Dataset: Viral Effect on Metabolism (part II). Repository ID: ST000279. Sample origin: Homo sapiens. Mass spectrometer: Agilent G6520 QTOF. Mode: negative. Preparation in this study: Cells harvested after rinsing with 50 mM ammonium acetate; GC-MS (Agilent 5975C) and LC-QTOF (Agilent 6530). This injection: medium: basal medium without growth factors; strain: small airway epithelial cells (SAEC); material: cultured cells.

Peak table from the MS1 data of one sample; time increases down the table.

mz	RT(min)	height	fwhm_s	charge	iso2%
488.293	27.30	1.9e3	19	-	-
513.287	27.30	1.8e3	14	-	-
377.198	27.32	2.2e3	14	-	-
635.366	27.32	2.0e3	38	-	-
339.328	27.32	1.7e3	15	-	-
511.291	27.34	2.2e3	15	-	-
291.107	27.35	3.8e3	171	-	-
603.341	27.35	2.3e3	126	-	-
462.289	27.37	2.9e3	32	-	-
367.362	27.37	2.3e3	17	-	-
254.077	27.39	2.1e3	55	-	-
194.986	27.40	3.2e3	52	-	-
369.107	27.40	2.8e3	162	-	-
471.281	27.40	1.9e3	8	-	-
487.284	27.42	2.6e3	94	-	-
430.251	27.42	2.0e3	25	-	-
415.269	27.42	2.0e3	11	-	-
463.297	27.44	4.2e3	37	-	-
215.039	27.44	2.9e3	10	-	-
397.147	27.44	2.3e3	12	-	-
569.220	27.44	1.8e3	15	-	-
465.303	27.45	3.8e3	11	1	-
178.987	27.45	3.4e3	324	-	-
347.213	27.45	3.0e3	6	-	-
315.233	27.45	2.0e3	7	-	-
178.050	27.45	1.7e3	38	-	-
279.142	27.47	2.0e3	15	-	-
515.288	27.47	1.8e3	9	-	-
329.230	27.47	1.8e3	14	-	-
117.003	27.49	2.2e3	28	-	-
235.110	27.50	2.3e3	10	-	-
456.261	27.50	1.8e3	29	-	-
185.122	27.52	2.1e3	35	-	-
513.278	27.52	1.9e3	13	-	-
297.037	27.52	1.9e3	20	-	-
289.127	27.52	1.8e3	9	-	-
347.207	27.54	2.9e3	14	-	-
470.258	27.54	2.8e3	42	-	-
315.236	27.54	2.0e3	13	-	-
490.301	27.54	1.9e3	10	-	-
517.286	27.54	1.9e3	9	-	-
287.047	27.55	2.3e3	9	-	-
457.276	27.55	2.0e3	15	-	-
600.376	27.55	1.9e3	47	-	-
318.153	27.57	2.9e3	104	-	-
195.039	27.57	2.9e3	53	-	-
210.976	27.57	1.8e3	90	-	-
490.307	27.60	2.2e3	25	-	-
471.271	27.60	2.1e3	13	-	-
495.278	27.60	1.9e3	21	-	-
383.130	27.62	2.3e3	12	-	-
307.024	27.62	2.1e3	39	-	-
297.041	27.64	1.9e3	13	-	-
517.290	27.64	1.9e3	15	-	-
539.313	27.64	1.9e3	18	-	-
499.287	27.64	1.9e3	25	-	-
225.079	27.65	5.0e3	80	-	-
277.059	27.65	1.7e3	19	-	-
583.337	27.67	2.2e3	16	-	-
491.300	27.67	1.8e3	8	-	-
450.309	27.69	2.4e3	11	-	-
287.050	27.72	2.7e3	154	-	-
236.053	27.72	2.2e3	72	-	-
275.108	27.74	4.8e3	384	-	-
420.261	27.74	2.0e3	12	-	-
450.305	27.74	1.9e3	25	-	-
366.110	27.75	1.8e3	11	-	-
263.048	27.77	3.0e3	6	-	-
248.064	27.77	1.9e3	40	-	-
254.079	27.77	1.7e3	8	-	-
462.284	27.79	2.2e3	186	-	-
445.282	27.79	1.9e3	40	-	-
392.239	27.79	1.8e3	35	-	-
133.000	27.80	4.3e3	326	-	-
497.281	27.80	2.3e3	85	-	-
383.124	27.80	2.3e3	12	-	-
279.139	27.80	1.9e3	7	-	-
315.247	27.82	2.1e3	13	-	-
477.310	27.82	1.9e3	21	-	-
364.238	27.82	1.8e3	18	-	-
569.226	27.82	1.8e3	11	-	-
263.107	27.83	2.7e3	26	-	-
377.193	27.85	2.1e3	30	-	-
289.125	27.85	1.7e3	10	-	-
287.225	27.87	2.4e3	11	-	-
279.143	27.88	2.0e3	7	-	-
223.034	27.90	1.8e3	9	-	-
369.103	27.92	2.1e3	12	-	-
345.091	27.92	1.9e3	47	-	-
495.278	27.93	1.7e3	61	-	-
223.030	27.97	2.1e3	83	-	-
307.022	28.00	2.2e3	34	-	-
515.289	28.00	1.8e3	39	-	-
420.260	28.02	1.8e3	4	-	-
347.200	28.03	2.7e3	34	-	-
292.897	28.03	2.4e3	8	-	-
235.183	28.05	3.4e3	9	-	-
463.294	28.05	3.1e3	68	-	-
285.201	28.05	2.3e3	19	-	-
583.344	28.05	2.0e3	7	-	-
286.051	28.07	4.2e3	73	-	-
277.056	28.07	2.3e3	6	-	-
248.059	28.07	2.2e3	11	-	-
244.992	28.07	2.1e3	14	-	-
504.237	28.08	2.9e3	38	-	-
470.253	28.08	1.7e3	111	-	-
337.231	28.08	1.7e3	25	-	-
315.240	28.10	2.2e3	7	-	-
185.120	28.10	1.7e3	34	-	-
292.894	28.12	2.4e3	83	-	-
323.209	28.12	1.9e3	11	-	-
372.114	28.12	1.8e3	60	-	-
420.252	28.12	1.7e3	9	-	-
269.241	28.13	2.2e3	10	-	-
297.241	28.13	2.1e3	31	-	-
145.037	28.13	1.9e3	51	-	-
457.287	28.13	1.7e3	36	-	-
120.034	28.15	3.7e3	45	-	-
325.029	28.15	3.4e3	64	-	-
383.125	28.17	2.6e3	84	-	-
233.160	28.20	1.7e3	26	-	-
244.992	28.22	1.9e3	5	-	-
120.036	28.23	3.6e3	7	-	-
188.943	28.23	1.8e3	69	-	-
420.257	28.23	1.7e3	9	-	-
236.051	28.25	2.6e3	42	-	-
365.232	28.25	2.4e3	45	-	-
449.289	28.27	4.4e3	103	-	-
307.026	28.27	2.1e3	7	-	-
285.199	28.28	2.4e3	15	-	-
279.137	28.28	2.1e3	6	-	-
269.239	28.30	2.5e3	9	-	-
430.250	28.30	2.0e3	47	-	-
277.058	28.30	1.8e3	19	-	-
460.302	28.32	2.2e3	17	-	-
157.035	28.32	2.0e3	171	-	-
315.246	28.32	1.9e3	15	-	-
352.095	28.32	1.8e3	21	-	-
195.042	28.33	2.3e3	25	-	-
194.060	28.33	2.3e3	77	-	-
476.326	28.33	2.3e3	10	-	-
366.052	28.33	2.0e3	7	-	-
248.063	28.35	2.1e3	10	-	-
377.192	28.35	2.0e3	58	-	-
257.051	28.35	1.9e3	91	-	-
289.077	28.35	1.9e3	15	-	-
222.035	28.37	3.9e3	232	-	-
504.238	28.37	3.2e3	16	-	-
117.001	28.37	2.2e3	83	-	-
297.156	28.38	4.5e3	9	-	-
339.201	28.40	3.0e3	141	-	-
323.210	28.40	2.1e3	31	-	-
263.049	28.42	2.6e3	8	-	-
476.317	28.43	2.2e3	23	-	-
120.033	28.45	3.7e3	21	-	-
287.102	28.45	2.3e3	71	-	-
460.299	28.45	2.2e3	59	-	-
269.245	28.47	2.3e3	8	-	-
287.224	28.47	2.0e3	8	-	-
145.038	28.47	1.8e3	24	-	-
185.156	28.47	1.8e3	58	-	-
233.158	28.48	2.0e3	11	-	-
289.123	28.48	1.7e3	9	-	-
446.274	28.50	2.5e3	10	-	-
456.264	28.50	1.8e3	34	-	-
575.281	28.55	2.0e3	8	-	-
254.077	28.57	2.1e3	51	-	-
391.242	28.60	2.4e3	18	-	-
315.246	28.60	1.9e3	17	-	-
285.256	28.60	1.8e3	21	-	-
397.137	28.62	2.2e3	8	-	-
474.285	28.62	1.9e3	8	-	-
268.153	28.63	3.0e3	111	-	-
248.065	28.63	2.0e3	9	-	-
420.255	28.63	1.9e3	21	-	-
476.317	28.63	1.9e3	7	-	-
263.048	28.65	2.8e3	19	-	-
223.028	28.65	1.7e3	8	-	-
248.061	28.67	2.3e3	22	-	-
497.284	28.67	1.8e3	7	-	-
555.213	28.68	2.7e3	24	-	-
287.229	28.70	2.1e3	8	-	-
297.031	28.72	2.1e3	15	-	-
476.310	28.72	2.0e3	7	-	-
287.226	28.72	2.0e3	11	-	-
372.113	28.72	1.9e3	44	-	-
325.031	28.73	3.2e3	11	-	-
269.244	28.73	2.7e3	34	-	-
327.019	28.73	1.9e3	23	-	-
236.050	28.80	2.7e3	22	-	-
210.920	28.80	2.4e3	95	-	-
183.012	28.82	2.4e3	263	-	-
337.231	28.82	2.0e3	41	-	-
307.163	28.82	1.9e3	7	-	-
185.154	28.82	1.7e3	22	-	-
575.275	28.83	2.5e3	80	-	-
327.016	28.83	1.8e3	15	-	-
145.035	28.83	1.8e3	189	-	-
279.138	28.87	2.1e3	42	-	-
307.023	28.88	2.1e3	49	-	-
